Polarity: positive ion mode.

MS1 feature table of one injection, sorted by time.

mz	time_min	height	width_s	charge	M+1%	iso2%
145.930	0.13	2.7e1	8	-	-	-
143.961	0.14	1.7e1	3	-	-	-
135.946	0.16	1.2e1	12	-	-	-
112.955	0.19	1.2e1	2	-	-	-
139.971	0.21	1.4e1	5	-	-	-
142.962	0.21	1.2e1	4	-	-	-
128.952	0.23	3.7e1	36	-	-	-
186.959	0.25	2.2e1	7	-	-	-
143.958	0.26	1.4e1	4	-	-	-
117.937	0.30	2.7e1	7	-	-	-
112.953	0.32	1.2e1	3	-	-	-
135.949	0.36	1.4e1	5	-	-	-
186.954	0.36	2.4e1	4	-	-	-
158.963	0.41	6.0e1	20	-	-	-
145.933	0.46	2.8e1	17	-	-	-
186.962	0.50	1.7e1	3	-	-	-
143.960	0.51	2.1e1	11	-	-	-
118.943	0.51	1.7e1	5	-	-	-
135.948	0.55	1.3e1	9	-	-	-
112.958	0.56	1.2e1	12	-	-	-
107.953	0.60	1.1e1	4	-	-	-
145.933	0.61	2.3e1	4	-	-	-
130.968	0.62	4.1e1	11	-	-	-
186.957	0.62	2.1e1	9	-	-	-
117.934	0.64	1.9e1	5	-	-	-
129.141	0.66	1.4e1	3	-	-	-
146.165	0.68	3.2e1	5	-	-	-
156.016	0.69	2.2e1	2	-	-	-
445.825	0.70	5.8e1	3	-	-	-
701.785	0.70	5.7e1	3	-	-	-
410.918	0.70	5.6e1	3	-	-	-
327.895	0.70	5.4e1	3	1	28	-
215.916	0.70	5.3e1	4	-	-	-
555.855	0.70	4.7e1	3	-	-	-
412.919	0.70	4.5e1	4	-	-	-
527.880	0.70	4.2e1	4	-	-	-
524.898	0.70	4.2e1	3	-	-	-
612.880	0.70	3.3e1	3	-	-	-
481.858	0.70	3.3e1	3	-	-	-
226.985	0.70	2.8e1	4	-	-	-
496.910	0.70	2.4e1	3	-	-	-
497.909	0.70	2.1e1	3	-	-	-
600.781	0.70	1.6e1	3	-	-	-
787.804	0.70	1.5e1	3	-	-	-
244.868	0.71	5.7e1	4	-	-	-
441.876	0.71	5.3e1	3	-	-	-
526.901	0.71	4.8e1	3	-	-	-
296.941	0.71	4.8e1	3	-	-	-
452.894	0.71	4.5e1	3	-	-	-
330.849	0.71	4.3e1	3	-	-	-
442.873	0.71	4.0e1	4	-	-	-
411.923	0.71	3.9e1	3	-	-	-
556.857	0.71	3.8e1	2	-	-	-
610.891	0.71	2.8e1	3	-	-	-
498.905	0.71	2.7e1	3	-	-	-
130.016	0.71	2.7e1	4	-	-	-
116.988	0.71	2.7e1	4	-	-	-
263.931	0.71	2.6e1	3	-	-	-
272.948	0.71	2.3e1	3	-	-	-
367.873	0.71	2.2e1	2	-	-	-
899.782	0.71	2.2e1	3	-	-	-
149.956	0.71	2.1e1	3	-	-	-
153.032	0.71	1.8e1	4	-	-	-
256.941	0.72	4.5e1	4	-	-	-
100.025	0.72	4.5e1	4	-	-	-
483.851	0.72	3.1e1	3	-	-	-
758.804	0.72	2.0e1	4	-	-	-
245.868	0.72	1.9e1	3	-	-	-
117.947	0.73	4.4e1	4	-	-	-
145.938	0.73	2.0e1	5	-	-	-
472.825	0.73	1.7e1	3	-	-	-
133.000	0.74	2.9e1	4	-	-	-
101.026	0.74	1.2e1	3	-	-	-
1249.407	0.77	5.5e1	3	-	-	-
1041.503	0.78	5.5e1	3	-	-	-
1252.397	0.79	5.1e1	3	-	-	-
1518.283	0.79	3.6e1	3	-	-	-
1722.176	0.79	4.1e1	3	-	-	-
298.990	0.84	5.9e1	3	-	-	-
120.065	0.85	4.5e1	3	-	-	-
285.011	0.86	3.5e1	3	-	-	-
127.039	0.86	2.4e1	3	-	-	-
300.058	0.86	2.4e1	4	-	-	-
118.085	0.87	4.5e1	2	-	-	-
249.040	0.89	4.0e1	5	-	-	-
106.049	0.92	1.6e1	6	-	-	-
427.099	0.93	5.8e1	4	-	-	-
1189.427	0.94	5.8e1	3	-	-	-
652.230	0.94	5.5e1	4	-	-	-
448.171	0.94	4.2e1	3	-	-	-
462.179	0.94	3.8e1	3	-	-	-
603.146	0.94	3.6e1	2	-	-	-
945.262	0.94	2.7e1	3	-	-	-
686.241	0.95	5.6e1	2	-	-	-
109.028	0.95	5.2e1	3	-	-	-
432.167	0.95	4.2e1	3	-	-	-
360.143	0.95	3.5e1	4	-	-	-
1225.365	0.95	3.2e1	2	-	-	-
201.087	0.95	2.8e1	2	-	-	-
149.062	0.95	2.0e1	3	-	-	-
1067.311	0.96	6.1e1	4	-	-	-
541.634	0.96	4.6e1	2	-	-	-
134.046	0.96	5.2e1	8	-	-	-
174.078	0.96	2.3e1	2	-	-	-
120.064	0.96	1.8e1	4	-	-	-
836.127	0.97	4.4e1	5	-	-	-
776.111	0.97	3.7e1	5	-	-	-
798.140	0.97	1.3e1	4	-	-	-
265.018	0.98	4.3e1	5	-	-	-
463.059	0.98	2.1e1	3	-	-	-
1201.218	0.99	3.5e1	4	-	-	-
843.133	0.99	2.8e1	4	-	-	-
874.068	0.99	2.5e1	5	-	-	-
860.130	0.99	2.5e1	4	-	-	-
530.055	0.99	2.0e1	5	-	-	-
433.019	0.99	1.8e1	4	-	-	-
102.051	0.99	1.5e1	4	-	-	-
495.012	1.00	4.5e1	8	-	-	-
553.052	1.00	2.7e1	3	-	-	-
494.011	1.00	2.0e1	6	-	-	-
558.089	1.00	1.6e1	3	-	-	-
219.022	1.00	1.3e1	5	-	-	-
277.970	1.01	5.8e1	3	-	-	-
455.000	1.01	1.7e1	5	-	-	-
174.890	1.01	1.8e1	6	-	-	-
397.039	1.02	2.5e1	4	-	-	-
275.995	1.04	4.9e1	6	-	-	-
127.041	1.04	2.9e1	7	-	-	-
265.015	1.04	2.5e1	4	-	-	-
285.919	1.05	1.2e1	4	-	-	-
393.981	1.06	1.8e1	7	-	-	-
231.969	1.06	1.6e1	3	-	-	-
141.962	1.06	1.3e1	4	-	-	-
215.016	1.07	1.3e1	4	-	-	-
130.972	1.07	1.2e1	4	-	-	-
157.012	1.08	4.3e1	17	-	-	-
205.950	1.08	2.7e1	11	-	-	-
230.989	1.08	1.9e1	3	-	-	-
210.938	1.08	1.4e1	5	-	-	-
277.026	1.09	5.9e1	8	-	-	-
334.967	1.09	2.0e1	6	-	-	-
544.142	1.10	1.1e1	4	-	-	-
321.966	1.11	4.8e1	5	-	-	-
261.052	1.11	2.2e1	7	-	-	-
322.967	1.12	5.1e1	7	-	-	-
383.073	1.12	4.8e1	3	-	-	-
333.967	1.12	1.9e1	5	-	-	-
205.954	1.12	3.4e1	3	-	-	-
275.988	1.12	3.3e1	5	-	-	-
129.018	1.12	1.2e1	5	-	-	-
189.041	1.13	2.0e1	14	-	-	-
394.984	1.13	1.3e1	7	-	-	-
161.094	1.13	1.3e1	3	-	-	-
259.965	1.13	1.1e1	5	-	-	-
277.111	1.14	2.2e1	5	-	-	-
128.951	1.14	1.8e1	4	-	-	-
393.983	1.14	1.8e1	3	-	-	-
383.084	1.17	3.0e1	4	-	-	-
396.026	1.19	2.2e1	5	-	-	-
111.028	1.20	1.2e1	6	-	-	-
259.961	1.21	1.3e1	7	-	-	-
130.967	1.22	2.1e1	19	-	-	-
514.113	1.23	2.0e1	4	-	-	-
129.017	1.23	1.5e1	5	-	-	-
277.103	1.23	4.9e1	4	-	-	-
514.127	1.23	1.7e1	4	-	-	-
128.954	1.25	2.5e1	9	-	-	-
334.969	1.25	1.1e1	3	-	-	-
247.042	1.26	3.8e1	7	-	-	-
152.058	1.26	2.6e1	7	-	-	-
397.033	1.26	1.2e1	4	-	-	-
158.961	1.27	2.3e1	8	-	-	-
396.034	1.27	2.1e1	8	-	-	-
139.026	1.27	1.2e1	4	-	-	-
101.024	1.29	2.2e1	5	-	-	-
273.975	1.29	2.1e1	5	-	-	-
406.996	1.29	1.7e1	6	-	-	-
145.964	1.29	1.5e1	3	-	-	-
169.991	1.29	1.2e1	4	-	-	-
219.096	1.30	2.3e1	3	-	-	-
136.063	1.31	4.6e1	4	-	-	-
130.049	1.31	2.5e1	8	-	-	-
143.036	1.34	2.6e1	3	-	-	-
130.964	1.34	1.4e1	5	-	-	-
601.077	1.34	1.2e1	4	-	-	-
113.962	1.36	2.6e1	9	-	-	-
463.976	1.36	2.0e1	3	-	-	-
127.038	1.36	1.2e1	6	-	-	-
158.964	1.37	3.3e1	6	-	-	-
139.024	1.37	1.1e1	5	-	-	-
365.100	1.38	2.7e1	5	-	-	-
263.016	1.39	2.8e1	6	-	-	-
432.962	1.39	2.2e1	4	-	-	-
101.019	1.39	1.2e1	5	-	-	-
307.026	1.40	2.2e1	3	-	-	-
273.944	1.41	1.8e1	7	-	-	-
433.964	1.42	2.0e1	5	-	-	-
286.969	1.42	1.3e1	4	-	-	-
104.054	1.43	3.1e1	6	-	-	-
285.962	1.43	2.3e1	3	-	-	-
191.022	1.43	2.0e1	5	-	-	-
115.040	1.43	1.3e1	7	-	-	-
447.965	1.43	1.2e1	8	-	-	-
465.979	1.44	2.3e1	2	-	-	-
113.965	1.44	1.9e1	6	-	-	-
365.106	1.45	1.5e1	5	-	-	-
102.055	1.45	1.2e1	4	-	-	-
128.950	1.45	1.9e1	5	-	-	-
277.037	1.46	2.2e1	3	-	-	-
308.092	1.47	2.1e1	8	-	-	-
320.143	1.48	3.2e1	3	-	-	-
187.027	1.48	3.1e1	2	-	-	-
445.981	1.48	1.5e1	4	-	-	-
247.126	1.49	3.8e1	3	-	-	-
673.165	1.49	3.4e1	4	-	-	-
451.984	1.49	2.1e1	3	-	-	-
175.024	1.50	5.8e1	3	-	-	-
230.990	1.50	5.3e1	4	-	-	-
391.989	1.50	4.4e1	3	-	-	-
409.011	1.50	3.5e1	4	-	-	-
874.944	1.50	2.7e1	4	-	-	-
431.948	1.50	1.4e1	4	-	-	-
201.956	1.51	2.8e1	6	-	-	-
261.056	1.51	2.7e1	8	-	-	-
287.974	1.51	3.1e1	4	-	-	-
216.027	1.51	1.4e1	4	-	-	-
263.954	1.52	2.5e1	4	-	-	-
263.950	1.53	2.4e1	6	-	-	-
130.965	1.53	1.7e1	2	-	-	-
188.096	1.55	2.3e1	3	-	-	-
130.050	1.58	5.6e1	6	-	-	-
128.954	1.61	2.8e1	13	-	-	-
143.957	1.63	1.2e1	9	-	-	-
104.112	1.64	1.2e1	5	-	-	-
148.062	1.65	1.2e1	6	-	-	-
130.968	1.66	3.0e1	20	-	-	-
182.085	1.66	2.3e1	3	-	-	-
292.134	1.66	1.8e1	4	-	-	-
147.044	1.67	1.3e1	7	-	-	-
127.038	1.68	1.6e1	5	-	-	-
121.064	1.69	1.9e1	8	-	-	-
117.936	1.69	1.2e1	4	-	-	-
182.082	1.70	2.1e1	4	-	-	-
385.082	1.71	1.4e1	6	-	-	-
130.966	1.74	2.2e1	4	-	-	-
145.933	1.75	1.5e1	9	-	-	-
322.578	1.76	2.7e1	3	-	-	-
186.961	1.76	1.4e1	7	-	-	-
313.575	1.77	1.3e1	3	-	-	-
143.961	1.78	1.7e1	8	-	-	-
158.961	1.78	4.7e1	22	-	-	-
130.052	1.79	3.5e1	5	-	-	-
145.931	1.79	1.8e1	4	-	-	-
143.955	1.79	1.3e1	4	-	-	-
348.075	1.81	1.7e1	5	-	-	-
111.021	1.81	1.3e1	3	-	-	-
190.074	1.81	1.2e1	4	-	-	-
643.171	1.82	4.6e1	9	-	-	-
514.119	1.82	3.2e1	8	-	-	-
141.960	1.83	6.1e1	22	-	-	-
322.583	1.83	2.6e1	5	-	-	-
186.950	1.83	1.4e1	4	-	-	-
331.072	1.83	1.3e1	4	-	-	-
229.152	1.86	4.8e1	6	-	-	-
119.050	1.89	5.5e1	4	-	-	-
666.065	1.89	3.7e1	4	-	-	-
471.047	1.89	2.0e1	3	-	-	-
290.977	1.89	5.2e1	3	-	-	-
189.956	1.89	4.5e1	3	-	-	-
298.564	1.89	3.3e1	3	-	-	-
275.563	1.89	3.0e1	3	-	-	-
538.123	1.89	3.0e1	5	-	-	-
409.085	1.89	2.0e1	4	-	-	-
328.152	1.89	1.8e1	5	-	-	-
245.061	1.89	1.7e1	5	-	-	-
269.163	1.90	4.6e1	3	-	-	-
241.154	1.90	2.9e1	7	-	-	-
169.018	1.93	3.3e1	3	-	-	-
260.163	1.98	2.3e1	3	-	-	-
322.086	1.98	1.2e1	3	-	-	-
247.129	2.00	2.1e1	4	-	-	-
137.058	2.00	1.6e1	4	-	-	-
128.951	2.02	3.5e1	12	-	-	-
111.025	2.03	1.2e1	6	-	-	-
258.139	2.04	2.3e1	3	-	-	-
116.074	2.05	2.0e1	4	-	-	-
116.071	2.05	2.1e1	4	-	-	-
145.930	2.08	1.4e1	8	-	-	-
123.045	2.17	2.0e1	3	-	-	-
261.149	2.19	6.2e1	4	-	-	-
130.967	2.20	4.3e1	19	1	7	-
568.135	2.21	3.4e1	3	-	-	-
128.953	2.23	3.6e1	4	-	-	-
275.108	2.27	4.4e1	4	-	-	-
130.969	2.29	4.0e1	2	-	-	-
111.021	2.30	1.8e1	18	-	-	-
109.029	2.31	1.2e1	3	-	-	-
186.959	2.32	1.7e1	3	-	-	-
139.023	2.37	1.2e1	5	-	-	-
271.070	2.38	1.9e1	4	-	-	-
114.967	2.40	1.2e1	6	-	-	-
128.952	2.44	3.8e1	48	-	-	-
187.061	2.45	2.5e1	5	-	-	-
138.054	2.47	1.2e1	2	-	-	-
115.968	2.49	1.3e1	3	-	-	-
288.190	2.49	1.5e1	3	-	-	-
113.964	2.50	5.8e1	70	-	-	-
116.073	2.50	1.6e1	3	-	-	-
286.179	2.51	1.5e1	2	-	-	-
114.973	2.51	1.2e1	13	-	-	-
149.057	2.55	3.1e1	3	-	-	-
452.163	2.55	1.8e1	6	-	-	-
107.047	2.55	1.7e1	4	-	-	-
131.050	2.56	5.8e1	3	-	-	-
338.102	2.56	3.2e1	8	-	-	-
111.026	2.56	1.6e1	5	-	-	-
452.171	2.57	2.4e1	5	-	-	-
137.060	2.59	3.1e1	2	-	-	-
311.123	2.60	3.9e1	2	-	-	-
186.961	2.64	1.8e1	7	-	-	-
353.084	2.64	1.3e1	3	-	-	-
169.045	2.65	1.4e1	4	-	-	-
404.150	2.66	3.9e1	5	-	-	-
155.032	2.66	3.3e1	3	-	-	-
203.142	2.66	3.6e1	3	-	-	-
385.107	2.66	2.3e1	5	-	-	-
137.026	2.66	1.6e1	3	-	-	-
281.152	2.68	5.2e1	3	-	-	-
111.977	2.69	1.3e1	4	-	-	-
242.100	2.71	5.2e1	3	-	-	-
422.158	2.71	3.2e1	3	-	-	-
405.156	2.71	2.6e1	3	-	-	-
251.069	2.75	1.5e1	2	-	-	-
186.957	2.78	2.6e1	9	-	-	-
243.131	2.79	1.7e1	4	-	-	-
111.984	2.79	1.3e1	4	-	-	-
141.958	2.82	3.1e1	7	-	-	-
182.969	2.82	1.3e1	5	-	-	-
141.961	2.85	2.8e1	6	-	-	-
203.139	2.86	5.1e1	3	-	-	-
233.147	2.87	4.1e1	4	-	-	-
189.123	2.88	1.7e1	3	-	-	-
235.142	2.90	2.9e1	3	-	-	-
112.956	2.90	1.4e1	6	-	-	-
139.022	2.90	1.2e1	10	-	-	-
360.219	2.91	1.5e1	3	-	-	-
135.100	2.94	1.7e1	3	-	-	-
145.931	2.96	1.2e1	4	-	-	-
186.960	2.98	2.8e1	10	-	-	-
111.979	3.01	1.4e1	6	-	-	-
261.133	3.01	1.3e1	4	-	-	-
141.959	3.02	3.4e1	11	-	-	-
298.098	3.03	4.5e1	3	-	-	-
128.952	3.03	4.4e1	15	-	-	-
111.021	3.03	2.1e1	30	-	-	-
130.969	3.05	4.8e1	6	-	-	-
502.128	3.05	2.2e1	3	-	-	-
151.996	3.07	1.2e1	3	-	-	-
229.152	3.11	3.8e1	5	-	-	-
186.958	3.11	2.6e1	6	-	-	-
111.018	3.15	2.0e1	11	-	-	-
141.958	3.17	3.1e1	5	-	-	-
229.158	3.18	1.9e1	4	-	-	-
192.066	3.19	2.0e1	3	-	-	-
146.059	3.20	2.8e1	2	-	-	-
141.962	3.20	2.9e1	2	-	-	-
159.099	3.20	1.3e1	3	-	-	-
411.087	3.22	6.0e1	3	-	-	-
483.045	3.22	4.3e1	3	-	-	-
307.168	3.23	6.3e1	4	1	16	-
427.059	3.23	2.1e1	3	-	-	-
165.055	3.23	1.9e1	2	-	-	-
443.028	3.24	1.4e1	5	-	-	-
599.153	3.25	1.5e1	4	-	-	-
186.956	3.26	2.1e1	4	-	-	-
157.998	3.26	1.3e1	4	-	-	-
111.021	3.27	2.5e1	12	-	-	-
261.144	3.34	3.6e1	3	-	-	-
227.167	3.34	1.2e1	5	-	-	-
114.973	3.39	1.5e1	6	-	-	-
141.961	3.41	3.5e1	13	-	-	-
186.959	3.41	2.8e1	12	-	-	-
145.934	3.41	1.2e1	7	-	-	-
147.049	3.43	2.4e1	6	-	-	-
112.961	3.47	1.2e1	3	-	-	-
445.271	3.48	1.6e1	3	-	-	-
111.985	3.48	1.5e1	13	-	-	-
113.965	3.48	5.5e1	25	-	-	-
145.930	3.51	1.2e1	6	-	-	-
186.960	3.54	2.7e1	5	-	-	-
110.017	3.55	1.3e1	8	-	-	-
127.077	3.56	3.5e1	3	-	-	-
163.095	3.56	3.0e1	2	-	-	-
363.102	3.56	2.6e1	2	-	-	-
141.960	3.58	3.3e1	5	-	-	-
295.125	3.59	3.3e1	2	-	-	-
604.129	3.60	5.4e1	4	-	-	-
634.059	3.60	4.2e1	3	-	-	-
349.181	3.60	2.7e1	3	-	-	-
609.098	3.60	2.0e1	2	-	-	-
